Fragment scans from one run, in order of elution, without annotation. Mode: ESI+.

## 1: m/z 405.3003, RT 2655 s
125.0003 = 32
130.0741 = 33
149.0436 = 32
178.1268 = 26
184.0712 = 26
199.9763 = 28
217.1641 = 30
253.1460 = 24
256.2790 = 25
268.9646 = 26
284.1417 = 30
297.1686 = 24
322.2783 = 30
339.1556 = 40
345.4204 = 36
367.3646 = 26
386.3716 = 21
403.2016 = 28
403.2735 = 30
403.3127 = 44
403.3683 = 35
405.2975 = 100

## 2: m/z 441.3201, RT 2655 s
132.9846 = 22
157.0968 = 18
175.1529 = 21
247.0032 = 15
361.2260 = 14
369.7585 = 12
371.1602 = 23
371.2056 = 17
372.1645 = 16
373.1609 = 30
375.2902 = 14
400.2394 = 11
415.2635 = 13
420.2556 = 19
421.4103 = 11
438.2625 = 20
438.3875 = 20
439.1589 = 20
439.2082 = 16
439.3118 = 16
439.3199 = 13
441.3147 = 100

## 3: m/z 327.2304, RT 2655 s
143.8495 = 15
148.9755 = 39
188.1329 = 34
195.1038 = 26
279.9362 = 31
282.1101 = 30
285.2758 = 30
310.2139 = 23
311.2587 = 23
325.2099 = 45
325.2679 = 100
327.2262 = 88

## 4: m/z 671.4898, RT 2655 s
155.0296 = 28
165.0808 = 25
169.0371 = 24
243.1578 = 26
269.1341 = 29
335.2322 = 33
360.2551 = 24
369.3608 = 28
374.2352 = 28
375.2516 = 28
395.9021 = 28
400.1917 = 31
406.9602 = 28
427.7997 = 38
468.3154 = 32
487.3487 = 26
583.3947 = 41
584.0366 = 26
601.4346 = 28
653.4816 = 27
668.4770 = 41
669.4670 = 100

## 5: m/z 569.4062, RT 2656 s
137.0581 = 100
151.0706 = 49
158.9642 = 57
198.9733 = 46
216.1393 = 49
294.9373 = 50
297.2232 = 48
327.2279 = 43
417.3817 = 63
418.3787 = 48
425.3511 = 72
430.1312 = 41
431.9333 = 52
437.0891 = 42
505.3427 = 50
551.6219 = 56
566.3706 = 44
566.4399 = 43
567.2919 = 42
567.4032 = 46
567.4468 = 41
567.4935 = 54

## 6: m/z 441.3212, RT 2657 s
139.1393 = 21
145.1048 = 15
165.0938 = 18
165.1321 = 18
204.1436 = 18
237.0927 = 13
265.0419 = 15
273.7349 = 14
313.1919 = 11
321.0583 = 13
371.1609 = 53
372.1656 = 24
373.0027 = 21
375.2850 = 16
401.2511 = 11
403.3574 = 10
427.3312 = 14
438.2421 = 15
438.3388 = 13
439.3227 = 15
439.3878 = 14
441.3205 = 100

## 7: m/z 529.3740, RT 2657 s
141.9523 = 23
150.9362 = 22
158.0657 = 19
158.9701 = 27
270.3004 = 22
327.2281 = 19
328.1751 = 19
333.2969 = 22
393.9262 = 27
417.2441 = 20
441.2701 = 32
459.3078 = 27
462.2109 = 20
496.3120 = 28
508.4374 = 20
516.3070 = 26
526.3157 = 20
526.3550 = 23
527.3290 = 23
527.3901 = 24
527.8591 = 20
529.3679 = 100

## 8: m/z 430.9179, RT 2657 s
105.0078 = 28
149.0193 = 32
158.9638 = 63
180.9785 = 39
214.0800 = 39
215.0094 = 39
216.1337 = 27
225.1649 = 26
226.9496 = 63
227.1420 = 36
231.1492 = 39
260.0788 = 28
268.1628 = 28
333.1771 = 28
343.2651 = 38
361.2036 = 35
419.2780 = 28
428.2936 = 35
428.3467 = 28
429.2615 = 28
429.3179 = 100
429.3867 = 28

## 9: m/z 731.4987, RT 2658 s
188.9552 = 30
226.9576 = 30
305.1105 = 28
349.2051 = 29
352.2110 = 29
469.2074 = 27
513.6578 = 33
528.8606 = 31
563.3911 = 34
650.8108 = 34
682.4211 = 36
686.4380 = 39
701.4910 = 29
707.1548 = 35
727.4527 = 27
727.5063 = 28
728.0260 = 50
729.4759 = 39
729.5191 = 52
729.6910 = 26
729.9894 = 27
731.4977 = 100

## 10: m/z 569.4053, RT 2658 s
118.1283 = 27
137.0584 = 37
137.1104 = 31
201.1087 = 22
226.9497 = 28
283.2507 = 26
284.2928 = 63
285.7198 = 21
312.2952 = 22
321.1726 = 21
327.2211 = 23
362.9350 = 24
403.4175 = 23
404.3569 = 24
413.7253 = 27
417.3748 = 41
417.4272 = 24
470.2894 = 26
564.8083 = 29
566.2793 = 22
566.7669 = 27
569.4050 = 100

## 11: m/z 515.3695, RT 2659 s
173.1321 = 18
197.2156 = 22
232.1301 = 16
248.9674 = 20
253.0259 = 20
267.1639 = 17
303.1646 = 18
311.1188 = 17
312.1757 = 23
330.2141 = 18
335.1697 = 18
339.2383 = 20
355.2859 = 25
446.2856 = 19
451.3082 = 21
489.3888 = 17
491.7059 = 25
496.3677 = 22
513.3063 = 17
513.3582 = 28
513.4077 = 90
515.3657 = 100

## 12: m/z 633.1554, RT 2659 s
110.0586 = 9
226.9517 = 10
233.1827 = 8
323.1966 = 8
339.1942 = 10
353.2342 = 8
358.2385 = 11
362.9293 = 8
400.3432 = 10
461.3219 = 8
498.9030 = 7
543.3757 = 8
550.2684 = 10
566.5441 = 8
598.3903 = 9
618.1682 = 8
629.4437 = 14
629.4901 = 10
629.7590 = 9
630.3749 = 8
631.4281 = 28
633.1500 = 100

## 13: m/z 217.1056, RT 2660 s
122.0514 = 13
147.0929 = 19
173.0901 = 14
175.0951 = 21
200.9196 = 14
215.1325 = 16
217.1064 = 100

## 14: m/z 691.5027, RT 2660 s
60.0453 = 40
225.1380 = 45
243.8315 = 34
264.1684 = 41
302.1990 = 34
338.1364 = 31
353.2517 = 40
410.1606 = 31
423.2786 = 35
453.7789 = 47
455.2842 = 47
481.4439 = 32
587.5223 = 31
642.4149 = 32
678.3326 = 32
688.4971 = 68
688.5151 = 37
688.9675 = 84
689.1725 = 33
689.4960 = 100
689.5685 = 85
689.6776 = 39

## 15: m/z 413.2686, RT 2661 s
146.1150 = 23
172.1152 = 22
227.1147 = 15
302.1433 = 18
322.9710 = 22
349.9929 = 9
371.0598 = 4
371.1546 = 48
372.1767 = 19
374.0503 = 24
377.3001 = 13
388.9871 = 15
394.3719 = 20
410.3172 = 9
410.8653 = 7
411.1960 = 17
411.3008 = 9
413.2701 = 100

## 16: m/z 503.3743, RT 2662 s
141.0908 = 39
193.1030 = 34
202.1335 = 32
205.0793 = 43
221.1121 = 41
223.1278 = 53
247.2469 = 32
259.1299 = 40
264.1777 = 43
313.2372 = 33
320.1996 = 37
371.1670 = 55
393.2785 = 35
435.1782 = 38
437.1762 = 34
457.2719 = 30
459.3114 = 34
478.4106 = 30
487.2957 = 31
500.6542 = 48
501.3502 = 79
503.3808 = 100

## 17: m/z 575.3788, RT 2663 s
146.0933 = 25
147.1192 = 35
158.9594 = 26
188.1519 = 29
190.9780 = 26
215.1257 = 29
228.1289 = 25
247.1344 = 24
292.2582 = 24
300.9862 = 24
304.9709 = 27
367.2345 = 29
372.1592 = 26
416.2447 = 26
430.2712 = 27
439.1561 = 26
537.0372 = 27
569.9902 = 41
572.3165 = 25
573.4011 = 100
575.3719 = 44
575.3824 = 33

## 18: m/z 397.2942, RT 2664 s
132.1032 = 26
134.0945 = 24
161.1436 = 15
170.0730 = 14
184.0743 = 20
211.1506 = 16
264.2675 = 23
323.2495 = 15
327.2335 = 21
328.2251 = 19
328.9065 = 15
329.2348 = 16
334.4121 = 19
335.2128 = 23
364.3018 = 22
379.3255 = 22
394.3521 = 17
394.3837 = 21
394.9606 = 18
395.3129 = 17
395.3533 = 15
397.2916 = 100

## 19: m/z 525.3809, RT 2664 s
130.1602 = 49
175.0633 = 42
185.0763 = 51
216.1348 = 47
233.1339 = 47
257.1040 = 51
268.0843 = 49
292.7481 = 49
297.2403 = 48
319.1577 = 50
459.3371 = 58
461.2103 = 50
461.3940 = 52
477.2846 = 51
481.8056 = 49
496.3734 = 45
503.3504 = 60
505.3246 = 55
522.3920 = 45
522.5528 = 48
523.3607 = 77
523.4150 = 100

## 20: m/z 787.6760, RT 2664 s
122.0996 = 19
180.0110 = 20
184.0739 = 100
185.0790 = 31
196.1107 = 21
265.2813 = 18
267.8369 = 24
317.2029 = 19
358.2532 = 20
363.2397 = 20
391.2852 = 21
504.3593 = 20
615.5148 = 19
648.5747 = 22
649.4556 = 20
739.4766 = 23
783.5817 = 33
784.5848 = 42
785.6325 = 25
785.6757 = 20
787.6683 = 35
787.6770 = 31

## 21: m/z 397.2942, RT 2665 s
134.0971 = 16
138.8649 = 18
150.0871 = 18
154.0604 = 17
157.9782 = 14
183.0419 = 16
184.0796 = 13
264.2589 = 22
326.9368 = 13
327.2401 = 17
334.1653 = 15
336.0586 = 14
339.1836 = 15
357.1476 = 21
358.3214 = 12
379.3354 = 13
380.3278 = 15
381.3059 = 14
394.3563 = 35
395.2260 = 15
395.3573 = 42
397.2923 = 100

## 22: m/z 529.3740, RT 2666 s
108.0439 = 25
161.0857 = 34
172.0737 = 36
201.8482 = 19
234.1465 = 26
246.1414 = 22
248.1269 = 31
251.1468 = 25
274.1530 = 21
319.2611 = 34
356.2649 = 24
393.1607 = 28
461.1809 = 20
463.2028 = 22
481.4133 = 21
497.3893 = 22
498.3478 = 25
512.3871 = 39
525.8436 = 29
526.3313 = 30
527.3592 = 34
529.3723 = 100

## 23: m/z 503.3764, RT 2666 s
200.0993 = 44
215.1377 = 60
229.0012 = 54
254.1184 = 45
322.2819 = 55
359.1840 = 37
368.1923 = 36
371.1586 = 77
371.1982 = 56
389.3250 = 40
390.8491 = 59
395.2457 = 70
417.2685 = 56
433.7485 = 49
434.1960 = 41
437.2184 = 48
457.2810 = 48
485.3051 = 52
485.3552 = 49
500.3701 = 67
501.1932 = 51
501.3465 = 100

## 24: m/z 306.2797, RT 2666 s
88.0861 = 8
91.0536 = 11
91.8782 = 11
100.8652 = 7
110.9828 = 13
129.9880 = 9
135.1148 = 10
151.0756 = 7
155.1016 = 10
155.1957 = 9
156.1735 = 11
207.8260 = 8
221.1210 = 9
236.1046 = 10
252.8582 = 12
252.8898 = 9
255.0547 = 8
267.1932 = 10
275.0331 = 7
293.3070 = 9
304.3015 = 58
306.2764 = 100

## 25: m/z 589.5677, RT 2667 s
71.0686 = 5
156.1685 = 8
175.1320 = 8
237.1172 = 6
305.2469 = 8
306.2762 = 100
307.2827 = 24
308.2987 = 6
310.3019 = 6
319.2222 = 6
417.2849 = 5
451.2828 = 5
460.8224 = 6
481.3786 = 5
518.3384 = 6
518.4154 = 7
521.3813 = 6
529.3683 = 7
586.4705 = 5
587.2574 = 6
587.5360 = 9
588.0578 = 6

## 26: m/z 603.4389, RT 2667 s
129.9834 = 32
150.1213 = 28
189.1658 = 28
210.9834 = 34
212.9873 = 27
243.1519 = 33
301.2283 = 33
322.2463 = 35
328.1176 = 32
362.9333 = 36
403.2258 = 36
465.2263 = 28
469.2203 = 30
470.0694 = 28
514.5056 = 29
537.2584 = 29
556.4680 = 32
577.2844 = 28
600.4114 = 31
601.3215 = 31
601.3985 = 76
601.4558 = 100

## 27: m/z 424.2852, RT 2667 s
109.1258 = 35
122.0603 = 46
133.0490 = 67
149.0461 = 33
150.0444 = 45
151.9987 = 33
167.0623 = 78
184.0768 = 42
195.1763 = 35
217.0968 = 38
218.1590 = 36
232.1331 = 35
288.6826 = 50
297.2270 = 45
321.1495 = 53
355.2822 = 37
385.1783 = 44
403.3426 = 53
421.2341 = 88
422.2401 = 36
422.3273 = 47
424.2813 = 100

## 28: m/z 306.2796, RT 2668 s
86.9901 = 7
91.0539 = 9
153.8582 = 8
160.9698 = 12
168.9702 = 8
169.9697 = 8
177.1621 = 10
196.0638 = 7
204.1040 = 9
212.2378 = 8
212.2653 = 7
214.2432 = 13
216.1397 = 7
275.0399 = 12
277.0556 = 9
286.2918 = 5
295.0675 = 7
300.0905 = 5
300.3696 = 6
304.2635 = 7
304.3002 = 54
306.2772 = 100

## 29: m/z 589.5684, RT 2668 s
175.0769 = 6
202.9605 = 4
226.9474 = 4
249.1119 = 6
298.3118 = 5
305.2545 = 5
306.2773 = 100
307.2797 = 22
311.2172 = 7
312.1231 = 4
335.3374 = 4
390.8575 = 5
425.1799 = 5
451.2028 = 5
521.3817 = 4
574.4830 = 5
586.8675 = 5
587.3542 = 4
587.4268 = 11
587.4874 = 8
587.5310 = 5
587.5953 = 6

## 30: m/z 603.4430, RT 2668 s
123.1152 = 23
179.0041 = 31
179.0547 = 29
226.9610 = 27
230.0109 = 31
235.0912 = 24
236.1257 = 29
247.1537 = 36
255.1693 = 25
261.2512 = 28
308.0569 = 25
322.2430 = 32
344.2242 = 25
388.2626 = 30
399.1785 = 23
465.2009 = 24
469.9360 = 23
525.3448 = 33
599.7395 = 23
600.3387 = 23
601.4753 = 29
603.4398 = 100

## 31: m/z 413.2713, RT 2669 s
116.0601 = 34
120.0667 = 36
128.0159 = 35
135.0941 = 38
186.0358 = 33
219.1061 = 32
273.0183 = 33
297.2855 = 27
301.1767 = 29
317.1646 = 33
347.9205 = 26
355.0088 = 24
371.1614 = 65
372.1649 = 33
380.0916 = 33
382.1729 = 29
393.3504 = 26
394.3635 = 28
400.2441 = 41
410.3101 = 31
411.3141 = 38
413.2679 = 100

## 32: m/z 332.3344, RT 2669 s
129.9869 = 45
191.1819 = 34
210.9026 = 19
211.2089 = 11
240.2640 = 35
241.2701 = 20
261.1549 = 37
265.9645 = 87
280.9259 = 30
293.1948 = 31
293.9888 = 28
301.1664 = 30
330.1529 = 26
330.2494 = 100

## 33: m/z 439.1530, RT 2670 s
105.0691 = 47
135.1126 = 50
175.1032 = 31
184.0850 = 53
190.0423 = 28
230.8653 = 46
251.2196 = 29
265.9670 = 40
271.1188 = 25
287.8892 = 31
319.2188 = 33
349.2202 = 22
369.1933 = 31
371.1656 = 100
372.1841 = 38
373.2630 = 24
436.3584 = 44
437.2285 = 29
437.2932 = 57
437.3304 = 40
437.3894 = 33
439.1470 = 34

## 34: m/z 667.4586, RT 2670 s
137.1245 = 27
218.1944 = 38
223.8122 = 24
285.2730 = 24
305.0689 = 25
333.2119 = 22
369.2086 = 28
375.2320 = 30
381.2985 = 21
464.2019 = 20
532.3657 = 23
559.3905 = 27
597.4399 = 31
624.3409 = 23
645.5753 = 22
647.3452 = 24
653.4574 = 22
663.5407 = 21
664.9255 = 24
665.4340 = 65
665.4627 = 32
667.4512 = 100

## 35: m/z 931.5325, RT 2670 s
131.1061 = 35
283.0125 = 37
286.9918 = 100
305.0168 = 33
367.1478 = 32
486.6561 = 47
501.2787 = 35
507.1426 = 39
563.4575 = 31
569.4789 = 31
701.3755 = 37
717.9648 = 36
727.2892 = 30
749.5004 = 31
823.6716 = 35
863.5467 = 33
869.1140 = 34
928.6090 = 35
929.2311 = 48
929.5305 = 39
929.6216 = 52
931.5342 = 78

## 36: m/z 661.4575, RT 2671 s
117.0886 = 25
171.0213 = 28
225.1320 = 25
227.0880 = 29
241.2265 = 31
265.9590 = 35
291.2191 = 28
295.2277 = 26
301.2109 = 26
313.2834 = 27
332.2881 = 25
376.2811 = 26
381.3058 = 25
440.2011 = 27
449.2778 = 25
522.7807 = 30
544.4054 = 26
645.4330 = 27
657.7650 = 33
659.4407 = 27
659.5033 = 31
661.4551 = 100

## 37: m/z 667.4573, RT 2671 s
137.1057 = 27
235.1305 = 27
244.1639 = 27
293.1331 = 27
301.1798 = 26
349.1937 = 35
351.2484 = 28
411.2004 = 27
463.1964 = 27
473.3132 = 28
487.3446 = 32
496.2720 = 33
529.1805 = 34
559.3804 = 28
597.4499 = 48
599.4904 = 28
649.8315 = 32
663.5316 = 27
664.4506 = 50
665.4092 = 32
665.4709 = 59
667.4552 = 100

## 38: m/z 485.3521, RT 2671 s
116.0557 = 86
135.0338 = 85
167.0134 = 42
205.1622 = 75
215.1289 = 44
216.1395 = 56
216.1599 = 66
257.1936 = 55
283.9406 = 53
300.1762 = 74
307.1321 = 60
328.2651 = 64
352.0577 = 49
374.3124 = 60
400.2198 = 52
424.7448 = 52
441.1364 = 42
482.2733 = 56
482.3437 = 96
482.8195 = 52
483.3542 = 49
483.3806 = 100

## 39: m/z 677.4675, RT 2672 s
175.1556 = 72
191.1266 = 49
210.7811 = 47
220.1611 = 44
233.8149 = 48
264.1716 = 67
329.2424 = 44
343.0697 = 58
363.1680 = 44
375.2866 = 45
377.7488 = 54
383.3320 = 58
389.2504 = 58
393.2592 = 48
431.2749 = 60
437.2599 = 55
503.2929 = 48
554.8830 = 53
569.3026 = 54
663.4906 = 52
675.4710 = 100
675.5067 = 66

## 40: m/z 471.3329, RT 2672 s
142.9374 = 74
152.9982 = 54
173.1241 = 54
189.9351 = 79
191.8836 = 61
218.1530 = 61
226.9561 = 69
258.1930 = 61
277.1414 = 74
380.0912 = 54
403.2495 = 66
407.2855 = 64
414.2876 = 56
417.3741 = 73
433.2971 = 64
433.3509 = 61
454.1729 = 56
455.2120 = 57
468.3353 = 53
468.7849 = 70
469.3848 = 99
471.3337 = 100

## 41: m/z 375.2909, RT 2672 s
93.0332 = 5
123.0454 = 5
133.1017 = 6
141.0438 = 5
231.0585 = 4
250.1675 = 3
276.2283 = 4
288.2669 = 3
304.8324 = 4
309.2900 = 3
321.7394 = 5
333.2787 = 3
345.7791 = 6
350.8534 = 4
353.1857 = 3
359.1539 = 4
362.1908 = 4
363.6723 = 3
369.0057 = 3
373.1633 = 4
373.2549 = 3
375.2871 = 100

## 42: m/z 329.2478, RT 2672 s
233.1098 = 25
261.1255 = 30
285.2996 = 23
286.2882 = 30
291.1886 = 14
304.2112 = 22
327.2273 = 100
329.2435 = 51

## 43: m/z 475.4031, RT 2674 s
121.0122 = 63
134.9878 = 32
137.0109 = 29
169.8763 = 34
192.9294 = 29
198.0489 = 34
202.1170 = 34
223.1194 = 29
258.1820 = 52
282.1874 = 40
337.1353 = 34
389.2508 = 29
392.1954 = 33
428.3971 = 32
443.2699 = 37
457.3951 = 42
471.5024 = 29
472.2931 = 43
472.3584 = 29
473.1070 = 30
473.3541 = 40
475.4095 = 100

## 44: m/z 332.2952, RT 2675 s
45.9530 = 6
129.9874 = 75
143.8213 = 5
176.0758 = 28
179.0681 = 46
184.0716 = 59
216.0609 = 46
230.0955 = 32
240.2650 = 41
252.8965 = 49
265.9586 = 47
278.2489 = 57
312.0566 = 38
313.2629 = 37
317.2818 = 42
329.7738 = 44
330.1206 = 18
330.2579 = 47
330.3375 = 31
332.2925 = 100

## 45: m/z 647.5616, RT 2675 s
144.1817 = 35
173.1323 = 35
189.1715 = 29
226.9565 = 49
239.1279 = 29
249.1309 = 26
281.1395 = 29
281.9939 = 27
361.8887 = 47
372.1613 = 25
393.1772 = 31
422.1997 = 25
473.4353 = 36
477.0427 = 29
532.5176 = 29
618.4018 = 28
633.4540 = 30
644.3432 = 27
644.6664 = 46
645.3533 = 28
645.4890 = 100
647.5522 = 51

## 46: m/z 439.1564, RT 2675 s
142.9424 = 25
146.1851 = 24
160.1231 = 33
235.0670 = 29
272.9758 = 27
275.2215 = 31
301.2080 = 33
303.1996 = 39
304.9684 = 25
320.2148 = 35
324.8728 = 26
354.2374 = 33
371.1625 = 100
372.1766 = 41
374.1630 = 21
395.3137 = 24
403.3501 = 24
418.2978 = 29
426.2923 = 24
436.3642 = 24
437.2357 = 27
437.3098 = 31

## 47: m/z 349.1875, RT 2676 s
119.9056 = 38
121.1152 = 15
134.0467 = 30
147.0015 = 42
152.0430 = 33
166.1230 = 43
182.0721 = 43
195.1349 = 38
246.1699 = 26
249.1058 = 19
257.0315 = 32
263.1838 = 46
282.0440 = 5
306.2750 = 65
308.0466 = 22
333.1486 = 44
347.1754 = 19
347.2051 = 22
347.2633 = 47
349.1919 = 100

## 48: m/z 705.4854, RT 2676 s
164.1142 = 34
195.1126 = 42
227.9507 = 38
285.2933 = 36
337.2160 = 34
341.2162 = 44
351.9502 = 45
357.1972 = 34
379.9097 = 44
443.9615 = 46
495.3119 = 35
552.5018 = 41
592.5479 = 50
667.3449 = 38
701.4498 = 35
701.8239 = 34
702.1558 = 38
702.4863 = 36
703.4507 = 44
703.4738 = 51
703.6016 = 39
705.4841 = 100

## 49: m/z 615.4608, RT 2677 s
205.0883 = 19
261.8687 = 18
285.3132 = 16
296.9940 = 20
321.2297 = 17
327.2356 = 19
332.2901 = 44
333.2955 = 29
335.2202 = 26
458.3155 = 18
471.3641 = 17
491.3312 = 17
496.8221 = 19
611.8995 = 20
612.4161 = 25
612.4612 = 21
612.9228 = 20
613.3338 = 24
613.3950 = 20
613.4457 = 100
613.5760 = 39
615.4544 = 37

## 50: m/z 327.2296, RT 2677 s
102.0915 = 18
163.1142 = 26
173.1295 = 23
195.1736 = 30
219.1325 = 27
259.0376 = 12
271.1449 = 23
283.3145 = 22
284.3015 = 100
284.3364 = 16
285.2947 = 26
285.3233 = 13
287.9431 = 8
303.1162 = 8
311.1610 = 18
321.3295 = 5
324.3385 = 28
325.2077 = 23
325.2680 = 41
325.3064 = 25
327.2263 = 55

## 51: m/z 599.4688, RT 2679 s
157.1044 = 66
161.0933 = 51
165.0912 = 60
188.0404 = 58
210.0108 = 60
226.9562 = 55
236.1504 = 77
311.1854 = 64
311.2836 = 100
319.2358 = 64
321.1725 = 68
413.9153 = 60
432.9159 = 53
467.3651 = 60
513.2926 = 58
552.7955 = 74
556.4303 = 55
585.3550 = 74
597.3451 = 55
597.3879 = 62
597.4206 = 78
597.6074 = 63

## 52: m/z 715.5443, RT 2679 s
129.1005 = 32
132.9847 = 25
146.1128 = 33
301.2213 = 30
301.6910 = 25
325.1483 = 28
382.8299 = 25
409.1583 = 30
452.2719 = 26
455.7767 = 27
483.9610 = 28
508.3478 = 25
537.3192 = 27
599.9289 = 26
610.0850 = 33
634.6701 = 32
646.3987 = 26
647.5575 = 100
648.5569 = 45
692.4855 = 25
696.7735 = 27
713.4667 = 40

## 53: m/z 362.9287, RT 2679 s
90.9748 = 22
131.0514 = 24
132.9871 = 19
149.0218 = 26
158.9633 = 66
225.0128 = 21
226.9569 = 100
235.0880 = 19
240.1036 = 10
277.2045 = 18
299.1608 = 23
305.1765 = 17
333.2898 = 23
342.3226 = 25
347.3048 = 36
360.1348 = 13
360.3047 = 27
360.9732 = 11
361.1388 = 25
361.2320 = 38
361.2794 = 19
361.3178 = 22

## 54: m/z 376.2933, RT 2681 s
97.1115 = 35
123.0555 = 25
150.8435 = 18
261.9395 = 9
267.1120 = 10
270.7095 = 19
288.8178 = 15
301.1386 = 22
307.2753 = 19
326.9838 = 21
330.1925 = 16
333.2463 = 8
371.1946 = 12
374.1588 = 28
374.3242 = 16
376.2918 = 100

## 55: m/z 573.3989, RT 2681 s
209.0637 = 28
218.9353 = 23
257.1109 = 27
289.1526 = 29
295.2314 = 24
311.3013 = 29
317.1751 = 23
369.2238 = 24
371.1637 = 34
439.1494 = 49
487.3669 = 23
507.1417 = 27
511.4560 = 27
525.3628 = 26
540.3851 = 30
554.3822 = 29
570.4052 = 100
571.2838 = 24
571.3325 = 24
571.4045 = 42
571.4467 = 23
571.5547 = 24

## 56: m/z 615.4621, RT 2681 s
175.1426 = 20
215.1525 = 22
251.1187 = 21
305.1835 = 22
308.2069 = 23
308.2872 = 20
310.3142 = 34
332.2953 = 25
333.3021 = 29
335.1334 = 22
335.2125 = 24
337.2120 = 20
391.3215 = 19
428.7018 = 25
438.2924 = 23
441.1744 = 22
479.3126 = 22
612.1160 = 21
612.4244 = 28
612.5540 = 22
613.4440 = 47
615.4536 = 100

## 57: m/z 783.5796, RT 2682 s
104.1049 = 20
122.0967 = 21
142.9447 = 19
183.8449 = 20
184.0723 = 100
185.0658 = 20
209.1213 = 19
215.1408 = 21
282.2809 = 25
326.2038 = 24
371.1657 = 17
514.8939 = 23
647.5596 = 29
648.5667 = 28
762.8466 = 20
779.5380 = 24
780.4601 = 21
780.5197 = 20
780.5608 = 26
781.4805 = 34
781.5376 = 35
783.5690 = 75

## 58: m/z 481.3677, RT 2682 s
143.0160 = 16
155.0026 = 18
163.0939 = 16
171.0917 = 20
180.0994 = 19
202.1170 = 16
203.0908 = 14
217.0998 = 16
221.1037 = 16
263.1190 = 15
266.1150 = 14
285.2897 = 16
341.0652 = 14
359.1655 = 14
371.1717 = 16
392.2899 = 18
413.2979 = 14
441.1320 = 14
478.2376 = 16
479.3170 = 100
479.3771 = 18
481.3651 = 33

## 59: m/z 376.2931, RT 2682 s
45.9773 = 37
97.1017 = 31
123.0445 = 13
153.0181 = 25
157.1021 = 31
165.1450 = 32
179.0679 = 27
180.0007 = 24
199.1111 = 33
216.9650 = 31
242.9288 = 27
249.0867 = 22
257.2449 = 10
291.1718 = 29
312.2566 = 34
331.9985 = 13
333.3117 = 22
339.1505 = 18
370.9226 = 10
376.2892 = 100

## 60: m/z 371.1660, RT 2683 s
131.0515 = 34
161.1339 = 38
187.1498 = 44
211.0818 = 40
242.1669 = 29
243.1521 = 46
277.8309 = 11
291.9259 = 37
292.0721 = 14
304.9717 = 17
307.2545 = 6
309.9519 = 32
310.3197 = 42
324.3100 = 39
326.2112 = 49
348.7001 = 28
368.4235 = 39
368.7464 = 20
369.2256 = 47
369.2575 = 31
369.2933 = 100
369.4243 = 37

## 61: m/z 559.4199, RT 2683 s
165.1451 = 12
173.0746 = 12
227.1572 = 12
249.0774 = 13
250.1206 = 11
255.1630 = 13
259.1274 = 13
279.1586 = 16
294.9480 = 13
335.1263 = 13
362.9222 = 11
447.3581 = 13
448.3093 = 13
471.9216 = 13
489.1603 = 17
493.0965 = 16
496.1664 = 11
555.3618 = 14
557.0410 = 16
557.3806 = 42
557.4472 = 19
559.4150 = 100

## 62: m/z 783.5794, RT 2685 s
98.9864 = 14
118.1219 = 18
122.1131 = 15
125.0004 = 14
184.0726 = 100
245.1130 = 14
265.2721 = 16
318.2096 = 14
337.1682 = 13
470.9454 = 15
473.2185 = 14
647.5674 = 16
658.6588 = 15
664.4497 = 14
674.5571 = 16
694.2091 = 13
779.5176 = 19
780.5511 = 27
781.4796 = 19
781.5744 = 17
781.6854 = 14
783.5728 = 69

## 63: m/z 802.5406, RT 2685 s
124.9982 = 28
136.1294 = 29
146.9781 = 29
157.1096 = 34
184.0703 = 53
185.0713 = 28
264.2434 = 26
277.8673 = 27
441.2789 = 41
459.2315 = 25
460.2891 = 29
465.2480 = 36
511.3572 = 29
521.4452 = 25
598.4980 = 30
633.5086 = 24
649.4774 = 25
665.5114 = 26
685.4175 = 28
756.1704 = 28
799.5709 = 37
802.5348 = 100

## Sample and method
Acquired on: maXis
Study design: Mass spectrometry of mouse samples from a maternal immune stimulation model of autism. Samples cover feces, intestine, cecum, brain and serum, plus plant feed and control runs.
Dose: 8 mg per 100 uL
Run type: medium control
Material: plant feed
Dataset: Autism MIA mouse model 20140808
Accession: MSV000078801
